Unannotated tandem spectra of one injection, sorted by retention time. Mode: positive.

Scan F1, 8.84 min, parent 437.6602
s, > 33 %: m/z 303.0871,349.0522,377.1252,379.1601,419.2071,420.2393,421.1842
m, 8–33 %: m/z 173.0924,221.1561,229.1006,243.1493,248.9670,261.0485,295.0914,304.1135,367.1250,391.2137,392.2024,393.2229,401.1545,403.2578,418.2503

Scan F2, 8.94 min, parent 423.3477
s, > 33 %: m/z 403.2799,405.2163
m, 8–33 %: m/z 231.0743,281.0874,283.1619,295.0923,296.0861,309.0745,327.1668,367.1878,377.2008,385.3918,387.2265,395.2486,404.2096,406.2307,407.2565
w, ≤ 8 %: m/z 229.1653,255.0690,279.1324,335.1305,386.3247

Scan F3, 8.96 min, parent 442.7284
s, > 33 %: m/z 407.2980,423.2527,425.2481
m, 8–33 %: m/z 281.1672,283.1178,285.1782,311.1371,337.1797,349.1840,367.2787,387.2415,389.2169,405.2578,408.2874,424.2790,426.2986
w, ≤ 8 %: m/z 231.0970,245.1669,255.1994,301.0908,315.2670,406.2551

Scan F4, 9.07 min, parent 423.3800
s, > 33 %: m/z 405.2325,406.3273
m, 8–33 %: m/z 281.1616,307.2195,335.1691,377.2312,379.2280,387.2305,394.2478,404.2227,407.2441
w, ≤ 8 %: m/z 179.1129,213.0272,227.1588,265.2016,279.1558,297.1500,316.9861,325.2942,349.2148,361.2027,362.2347

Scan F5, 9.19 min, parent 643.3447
s, > 33 %: m/z 383.1334,453.2497,599.1344,623.1505,624.4589,625.2341
m, 8–33 %: m/z 307.2870,326.0594,349.1070,367.2313,393.2452,423.1957,497.0666,511.1386,521.3384,555.2519,600.2328,607.2775,623.3291,623.6922,624.1254,626.2731

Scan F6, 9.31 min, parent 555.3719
s, > 33 %: m/z 511.1384,525.0404,535.3160,536.2705,537.2625,538.2059,539.0275
m, 8–33 %: m/z 297.1733,375.1426,465.2268,492.1878,493.1114,494.3014,507.2272,510.1184,513.9819,519.2489,520.3182,521.2554,523.1008,533.8412,534.2343

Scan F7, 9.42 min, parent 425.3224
s, > 33 %: m/z 405.2529,407.2730,408.2514
m, 8–33 %: m/z 245.0759,265.1444,281.1021,283.1314,349.2038,379.2689,389.2760,396.2916,406.2311,423.1565
w, ≤ 8 %: m/z 227.1161,295.1202,300.2307,309.1197,319.2108,350.3076,387.1983,390.2184,409.2699

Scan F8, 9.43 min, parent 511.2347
s, > 33 %: m/z 425.0689
m, 8–33 %: m/z 329.1142,368.0680,369.0796,426.0592,437.0646,457.2854,465.0948,467.0712,475.2988,491.2765,492.2509,493.1669,494.2757
w, ≤ 8 %: m/z 281.0010,367.0846,397.0822,421.0797,438.0116,439.0043,466.1421,495.2071

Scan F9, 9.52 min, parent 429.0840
s, > 33 %: m/z 409.2721,411.2818
m, 8–33 %: m/z 174.0942,268.0041,269.1342,301.0472,317.0409,329.0751,383.0619,393.0793,410.3505,412.2986
w, ≤ 8 %: m/z 156.1531,267.0715,285.1540,341.0024,357.0271,365.0426,381.0688,385.0566,391.2173,394.1577

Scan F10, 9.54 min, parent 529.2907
s, > 33 %: m/z 317.0348,443.0606,511.0616
m, 8–33 %: m/z 299.0422,318.0207,369.0663,425.0966,444.0765,467.1991,510.3115,511.1988,512.0281,512.2602,513.2792
w, ≤ 8 %: m/z 300.1425,301.0210,397.1539,407.1259,482.3201,483.2184,495.2455,509.3694

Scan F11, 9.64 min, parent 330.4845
s, > 33 %: m/z 294.2684,312.2450
m, 8–33 %: m/z 187.0597,256.2415,268.2938,295.2341,313.3059
w, ≤ 8 %: m/z 102.0761,113.0530,176.9289,199.1786,211.2098,225.0219,265.0529,266.2574,282.2904,286.1879,300.2912,301.0844,310.2661,310.8605,311.2377

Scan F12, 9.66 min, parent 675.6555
s, > 33 %: m/z 656.3066,657.3349,658.3091
m, 8–33 %: m/z 330.2902,398.4242,544.3702,583.2555,617.2556,618.2966,631.2379,639.3108,640.2278,659.3843
w, ≤ 8 %: m/z 350.1082,393.2511,408.2868,409.2139,470.2538,506.0839,642.4360,646.1445,658.0302

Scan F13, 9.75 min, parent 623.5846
s, > 33 %: m/z 369.0663,423.1708,477.1830,495.2655,551.2094,569.1956
m, 8–33 %: m/z 351.1380,369.9893,424.1873,441.1078,478.2168,552.1680,570.2119
w, ≤ 8 %: m/z 241.0219,361.1172,406.1781,419.2719,441.3461,442.1558,496.2055,512.3699,607.5802

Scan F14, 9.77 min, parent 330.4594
s, > 33 %: m/z 186.9861,267.1158,293.1397,311.2059,312.2922,313.2715
m, 8–33 %: m/z 101.9593,117.1469,145.1778,201.0532,213.1469,214.0846,224.9595,255.1322,265.1155,271.8040,275.1097,279.1157,301.0873,303.2732,318.1603,319.1466

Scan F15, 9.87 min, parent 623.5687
s, > 33 %: m/z 369.1241,423.1733,495.2477,551.1562,569.1854,604.1866
m, 8–33 %: m/z 405.2619,441.1418,457.3504,477.2528,483.2384,496.2432,552.2333,564.0508,570.2258,578.4177,604.3732,604.9305,605.2985,606.1836,607.3329,614.7627

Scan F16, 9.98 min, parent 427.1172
s, > 33 %: m/z 391.2814,407.2515,409.2693
m, 8–33 %: m/z 267.1757,283.1142,285.1638,286.2215,301.1327,351.2230,369.3255,381.2534,389.2637,396.2355,408.2713,410.2760
w, ≤ 8 %: m/z 227.0942,249.1320,265.1267,268.1473,339.2534,373.2827,392.2636

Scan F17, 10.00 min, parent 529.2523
s, > 33 %: m/z 317.0692,443.0733,511.0555
m, 8–33 %: m/z 299.0298,318.0623,369.0632,425.0836,444.0546,512.0427
w, ≤ 8 %: m/z 300.0479,301.0494,370.0938,397.0606,407.0666,426.0756,437.1084,445.1181,465.1352,466.0402,493.0545,510.4744,513.0911

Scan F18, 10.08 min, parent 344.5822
s, > 33 %: m/z 102.1220,120.1097,300.2814
m, 8–33 %: m/z 299.0219,301.2963
w, ≤ 8 %: m/z 121.1421,240.1795,276.0844,282.3114,285.2406,298.2404,325.3031,327.0219

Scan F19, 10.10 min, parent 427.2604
s, > 33 %: m/z 407.2760,408.2896,409.2675
m, 8–33 %: m/z 267.0993,283.1422,285.1219,301.1610,319.1671,342.2026,379.3328,381.3178,389.2941,391.1942,397.2728,410.2747
w, ≤ 8 %: m/z 337.2017,338.2317,339.2308,365.2899,369.2479,373.2280,396.3161

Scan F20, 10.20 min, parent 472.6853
s, > 33 %: m/z 216.1342,454.3989
m, 8–33 %: m/z 198.1090,217.1206,455.3548
w, ≤ 8 %: m/z 169.9940,199.0699,282.2565,300.2220,436.3892,453.3218

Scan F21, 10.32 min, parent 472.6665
s, > 33 %: m/z 216.1396,454.3574,455.3257
m, 8–33 %: m/z 198.1086,217.1043,233.0816,453.2870
w, ≤ 8 %: m/z 163.0407,165.1281,215.1579,282.2367,300.1694,339.1927,355.1936,359.0727,363.2718,410.0222,425.1136,427.2279,436.4620,437.3157,456.2588

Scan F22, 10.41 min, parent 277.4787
s, > 33 %: m/z 121.1221,133.0742,135.1428,147.0703,149.1294,161.1231,165.0910,171.1183,179.1158,185.1104,189.1022,207.1457,231.1387,241.1018,259.2213
m, 8–33 %: m/z 131.0566,167.1094,175.1283,177.0902,195.0956,203.1123,235.1311

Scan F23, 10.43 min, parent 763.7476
s, > 33 %: m/z 317.1759,467.3156,691.2209,719.3118,720.2692,743.3231,744.4194,745.3565
m, 8–33 %: m/z 424.2306,452.3647,468.2213,470.2080,483.2017,519.2225,563.2750,633.1666,701.4014,717.3429,721.5093,746.1871,746.4064,761.5336

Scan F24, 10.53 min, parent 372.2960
s, > 33 %: m/z 116.1190,282.2421,300.2754,354.2876
m, 8–33 %: m/z 283.2753,301.2792,324.3448,355.3013
w, ≤ 8 %: m/z 117.0873,200.9419,211.1134,258.1176,264.2406,266.2897,289.2277,310.2339,325.3331,334.1512,336.2150,337.3030,352.2561,353.2576

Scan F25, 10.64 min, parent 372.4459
s, > 33 %: m/z 283.2534,353.2601
m, 8–33 %: m/z 116.1105,246.0981,247.1313,284.2351,300.1821,302.2109,310.2386,335.3005,354.2233
w, ≤ 8 %: m/z 248.1198,268.2267,273.1284,299.0846,301.1331,303.2605,324.2735,325.2757,326.1830,337.3313,355.0209

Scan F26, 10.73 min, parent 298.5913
s, > 33 %: m/z 145.1155,271.3344
m, 8–33 %: m/z 269.1783
w, ≤ 8 %: m/z 202.1973

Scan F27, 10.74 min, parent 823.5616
s, > 33 %: m/z 423.1644,569.2434,623.2258,677.2854,751.3500,769.3062
m, 8–33 %: m/z 369.1369,441.1443,477.2189,551.1887,570.1999,624.2507,678.2465,695.3503,752.2854,770.3655
w, ≤ 8 %: m/z 370.1238,424.1778,495.2719,625.2346,641.2545,771.2396

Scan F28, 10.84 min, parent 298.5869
s, > 33 %: m/z 279.1953
m, 8–33 %: m/z 261.2158,280.2696
w, ≤ 8 %: m/z 131.0531,145.1469,165.0187,175.2094,176.9718,183.0045,243.2651,243.9906,262.1365,278.8352

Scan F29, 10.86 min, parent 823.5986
s, > 33 %: m/z 423.1919,569.1874,623.2226,677.3124,751.2607,769.2889,803.3421,805.3851,821.3718
m, 8–33 %: m/z 369.1182,441.1967,477.2111,570.1667,677.0536,695.3564,752.3131,753.2943,770.2728,789.3237,804.2970,806.3726,821.5262

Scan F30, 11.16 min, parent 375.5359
s, > 33 %: m/z 249.1223,250.1479,251.1487
m, 8–33 %: m/z 157.0998,195.1091,209.1216,211.1302,223.1347,235.0785,252.1540,263.1276,277.1141,291.2234
w, ≤ 8 %: m/z 159.0809,197.0997,207.0947,210.1319,221.0794,237.1900,278.1172,305.1136,357.1699

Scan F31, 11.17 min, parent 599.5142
s, > 33 %: m/z 344.2013,372.3775,473.2670,580.3386,581.3105,582.3900,583.4113
m, 8–33 %: m/z 281.3037,283.0691,324.1302,339.2224,373.2465,473.4650,474.3879,486.2627,510.3636,535.2031,537.3424,555.2794,564.4917,573.3494,580.6389

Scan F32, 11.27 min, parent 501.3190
s, > 33 %: m/z 482.3799,483.3399
m, 8–33 %: m/z 484.3856
w, ≤ 8 %: m/z 227.1154,231.0371,236.0761,371.0031,382.3031,395.2927,407.3034,417.3039,439.3459,440.2095,441.9856,449.4254,460.2422,467.2781,471.2094,471.7412,481.0729,485.4557,492.8343

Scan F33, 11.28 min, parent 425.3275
s, > 33 %: m/z 299.1210,405.3236,406.2486,407.2494
m, 8–33 %: m/z 173.1855,197.0406,201.1269,211.1492,215.2560,241.1013,245.1814,263.0688,265.0711,266.1552,281.1750,283.1402,301.1456,319.2510,337.1274,355.1687,389.2132,408.2633

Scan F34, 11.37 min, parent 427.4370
s, > 33 %: m/z 409.3060
m, 8–33 %: m/z 145.0807,147.1401,149.0924,175.0925,199.1177,245.2370,265.1015,267.1134,283.1821,285.1189,297.1965,299.1888,301.1943,303.1623,339.2544,381.2393,391.3093,408.2390,410.2693
w, ≤ 8 %: m/z 191.1180,215.1174

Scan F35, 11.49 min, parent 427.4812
s, > 33 %: m/z 407.2402,408.2609,409.2878
m, 8–33 %: m/z 201.1482,223.1428,225.1574,283.1055,285.1599,299.1794,303.1559,321.1505,325.2122,339.2289,381.2492,391.2943,410.2455
w, ≤ 8 %: m/z 163.1163,221.1680,253.1064,267.1371,301.1608,392.2988

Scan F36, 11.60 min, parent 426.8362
s, > 33 %: m/z 301.1225,407.2679,409.2826
m, 8–33 %: m/z 265.1686,283.1838,285.1579,303.1992,389.2321,391.2596,408.3044,410.2674
w, ≤ 8 %: m/z 231.2100,247.0707,257.1452,300.1436,302.1744,323.2348,325.1366,337.1574,339.2096,373.2644,381.2745

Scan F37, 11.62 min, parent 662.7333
s, > 33 %: m/z 336.1703,549.2313
m, 8–33 %: m/z 218.0952,337.1285,354.1787,449.2108,550.2360
w, ≤ 8 %: m/z 219.0756,236.0775,338.1721,355.1970,450.2043,551.2789

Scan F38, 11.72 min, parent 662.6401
s, > 33 %: m/z 336.1540,549.2385
m, 8–33 %: m/z 218.0592,337.1625,354.1005,449.2282,543.3464,550.1961,551.2317,644.4429,645.2924
w, ≤ 8 %: m/z 373.7000,435.2917,436.2878,450.2688,484.1950,486.0750,545.2642,562.3179,607.3038,642.9899,643.3682

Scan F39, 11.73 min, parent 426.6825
s, > 33 %: m/z 407.2645,408.2714,409.2821
m, 8–33 %: m/z 267.1674,281.1617,283.1317,285.1177,299.1215,301.1046,355.1968,379.2261,381.2257,389.2698,391.2878,397.3071
w, ≤ 8 %: m/z 255.1487,313.1035,327.1744,337.1791,339.1719,398.2814,410.3529

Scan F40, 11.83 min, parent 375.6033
s, > 33 %: m/z 249.1424,250.1384,251.1204
m, 8–33 %: m/z 209.0909,211.0740,223.1237,235.1227,252.1355,263.1338,277.1446,291.2400
w, ≤ 8 %: m/z 157.0785,183.0299,195.1145,197.0704,207.0829,221.0941,225.1164,236.1605,237.1198,279.1803,305.1516

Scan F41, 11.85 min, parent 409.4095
s, > 33 %: m/z 391.2853
m, 8–33 %: m/z 199.1710,249.1330,265.1643,267.1707,268.1347,269.1644,335.1501,339.2651,351.2090,363.2180,373.2794,392.2478,393.2609
w, ≤ 8 %: m/z 211.0874,215.1733,283.0313,307.1763,309.2048,321.2322,334.2143,381.2597

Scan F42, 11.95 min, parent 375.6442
s, > 33 %: m/z 249.1455,251.1539
m, 8–33 %: m/z 157.0658,209.0857,211.1594,223.1163,235.1337,250.1433,252.1453,263.1994,277.1616,291.1852,305.1959
w, ≤ 8 %: m/z 195.1303,197.1597,207.1647,224.1804,225.1844,237.1100,278.1377,292.2405,319.2244

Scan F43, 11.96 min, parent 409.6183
s, > 33 %: m/z 267.1421,268.1382,391.2710,393.2858
m, 8–33 %: m/z 187.1613,239.1521,269.1788,283.1309,285.1746,321.1783,373.2667,381.2588,392.3262
w, ≤ 8 %: m/z 173.1010,209.0953,227.0672,241.1750,249.0785,265.0597,295.2660,339.1839,351.2466

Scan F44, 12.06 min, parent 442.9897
s, > 33 %: m/z 423.3134,425.2487
m, 8–33 %: m/z 281.1823,299.1699,301.1337,395.2330,397.2899,405.1776,406.2031,407.2411,424.2704,426.3932
w, ≤ 8 %: m/z 161.0321,177.1068,215.0809,263.1023,283.1228,298.9304,317.1397,335.2974,377.2712,425.4523

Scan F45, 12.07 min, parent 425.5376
s, > 33 %: m/z 407.2655,408.2434,409.2454
m, 8–33 %: m/z 265.1333,283.1589,285.1748,379.2703,389.2755,391.3018,406.3158
w, ≤ 8 %: m/z 229.1852,263.1671,267.1435,281.1767,284.1794,301.1626,319.1710,325.2188,337.1823,339.2159,355.1766,380.2621

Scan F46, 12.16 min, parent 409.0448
s, > 33 %: m/z 265.1298,391.2497
m, 8–33 %: m/z 171.0795,173.1050,209.1031,225.0901,243.0924,249.1036,255.1143,266.1047,267.1768,283.1741,307.1281,321.1763,363.2721,373.2402,381.2853,389.2098,390.3013,392.2750
w, ≤ 8 %: m/z 211.0870,213.1476

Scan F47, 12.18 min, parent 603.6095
s, > 33 %: m/z 267.0286,377.2285,599.1882
m, 8–33 %: m/z 249.0110,323.0601,337.2162,338.2322,359.2951,378.2261,515.3071,559.2532,560.1781,586.2886
w, ≤ 8 %: m/z 192.9960,268.0082,360.2606,405.1816,567.2828,571.2490,584.3339,585.1343,587.4058

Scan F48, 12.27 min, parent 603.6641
s, > 33 %: m/z 249.0091,267.0178,377.2624
m, 8–33 %: m/z 268.0459,323.0159,337.2144,338.1953,359.2281,405.1202,405.3114,505.2328,515.2376,541.1716,559.1990,568.3347
w, ≤ 8 %: m/z 313.8665,341.2830,365.0967,560.2076,561.1505,585.3247,602.0536

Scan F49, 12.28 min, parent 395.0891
s, > 33 %: m/z 251.1727,267.1445,293.2007,311.2034,375.2701,376.2878,377.2963
m, 8–33 %: m/z 227.0940,239.0746,249.1222,252.1776,253.1675,269.1818,305.2016,307.2350,309.2455,312.1973,325.2419,378.3391
w, ≤ 8 %: m/z 199.1508,297.1543,323.1757

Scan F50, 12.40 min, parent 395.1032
s, > 33 %: m/z 375.2833,377.2482
m, 8–33 %: m/z 225.1266,249.1352,251.1646,267.1261,268.1620,269.1546,291.1637,293.2306,295.1917,307.2608,311.1723,325.1647,335.2880,351.3473,376.3393
w, ≤ 8 %: m/z 199.1588,227.0693,253.0393,309.1572,366.3157

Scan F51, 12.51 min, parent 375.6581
s, > 33 %: m/z 249.1497,251.1766
m, 8–33 %: m/z 157.1076,209.1127,223.1350,225.1326,250.1443,263.1324,277.2114,291.1417,305.1598
w, ≤ 8 %: m/z 169.0639,183.1183,195.0832,207.1523,210.1045,221.1253,224.1333,235.1086,252.1987,295.1816,346.3089

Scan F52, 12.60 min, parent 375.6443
s, > 33 %: m/z 249.1362,251.1488
m, 8–33 %: m/z 157.0825,209.0683,223.1057,235.1605,250.1161,252.1885,263.1225,277.1808,291.1577,305.2166
w, ≤ 8 %: m/z 195.0743,207.0881,211.1328,225.1280,237.1525,248.1270,278.1672,289.1697,290.1270,333.1291

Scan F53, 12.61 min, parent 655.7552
s, > 33 %: m/z 375.2693,393.3232
m, 8–33 %: m/z 251.2055,376.2976,377.3076,394.2943,441.7301,490.2118,637.3401
w, ≤ 8 %: m/z 250.0863,306.1158,328.2097,361.1602,373.2408,392.3867,428.2533,581.4283,620.3654,623.3365,626.3347,637.5364,638.2992

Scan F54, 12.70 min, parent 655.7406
s, > 33 %: m/z 375.2780,393.3566,636.3754,637.3802,638.3279
m, 8–33 %: m/z 376.3285,377.2347,378.2979,409.1757,410.2791,411.2598,430.2914,459.2339,529.2114,531.2166,609.4143,612.9674,618.3674,619.3113,620.3468,638.5453,639.4414

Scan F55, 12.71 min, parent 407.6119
s, > 33 %: m/z 263.1411,264.1482,265.0978,389.2338,391.2621
m, 8–33 %: m/z 173.1224,199.0774,225.0885,237.1002,247.0975,253.1609,266.1076,277.0809,281.2232,283.1615,284.1392,319.1463,337.2245,390.2836
w, ≤ 8 %: m/z 221.1179,239.1867,267.1123

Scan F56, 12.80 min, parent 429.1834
s, > 33 %: m/z 383.3215,393.2860,411.3092
m, 8–33 %: m/z 283.2643,285.1932,365.3245,394.3455,409.2911,412.2371
w, ≤ 8 %: m/z 239.1861,241.2095,257.1712,269.1938,287.1497,295.2062,301.2761,313.2281,315.1765,341.2228,375.2980,384.2615,410.3479

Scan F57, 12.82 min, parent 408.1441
s, > 33 %: m/z 229.1245,267.1040,391.2634
m, 8–33 %: m/z 161.1277,169.0612,171.1037,173.1219,201.1297,207.1257,209.0959,211.1496,213.1547,215.1598,227.1139,231.1299,239.1336,249.1180,283.1276,321.1466,333.2570,339.1756,381.2991

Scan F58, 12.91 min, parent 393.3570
s, > 33 %: m/z 375.2734
m, 8–33 %: m/z 227.1230,249.1358,267.1857,291.2229,376.2422
w, ≤ 8 %: m/z 215.1583,228.1700,239.1162,250.1624,251.1058,253.1289,265.1320,268.1455,278.1379,281.1532,292.1754,305.2702,306.2293,309.1765,323.2257,324.2840

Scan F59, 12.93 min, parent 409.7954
s, > 33 %: m/z 267.1390,284.1761,285.1558,390.2641,391.2657,393.2372
m, 8–33 %: m/z 150.0766,211.0980,227.1380,229.1259,239.1839,249.1139,283.2001,321.2298,323.2852,325.1547,339.2087,351.2222,373.2637,381.2720,383.3393,392.2780

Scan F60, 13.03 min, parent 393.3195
s, > 33 %: m/z 267.1403,375.2790
m, 8–33 %: m/z 227.1515,249.1604,265.1666,266.1612,291.1364,305.1928,309.2132,373.2924,376.2769
w, ≤ 8 %: m/z 223.1055,239.1185,247.2017,251.1786,268.1180,279.1257,281.1502,295.1180,307.1300,321.2054,323.1952

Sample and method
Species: Fungi
MS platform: amaZon X
Preparation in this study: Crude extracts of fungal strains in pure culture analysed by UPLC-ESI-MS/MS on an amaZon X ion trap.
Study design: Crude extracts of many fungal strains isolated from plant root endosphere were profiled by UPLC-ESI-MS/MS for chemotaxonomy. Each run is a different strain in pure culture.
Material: crude extract of pure fungal culture
Method: UPLC-ESI-MS/MS, amaZon X
Setting: root endosphere isolate
Dataset: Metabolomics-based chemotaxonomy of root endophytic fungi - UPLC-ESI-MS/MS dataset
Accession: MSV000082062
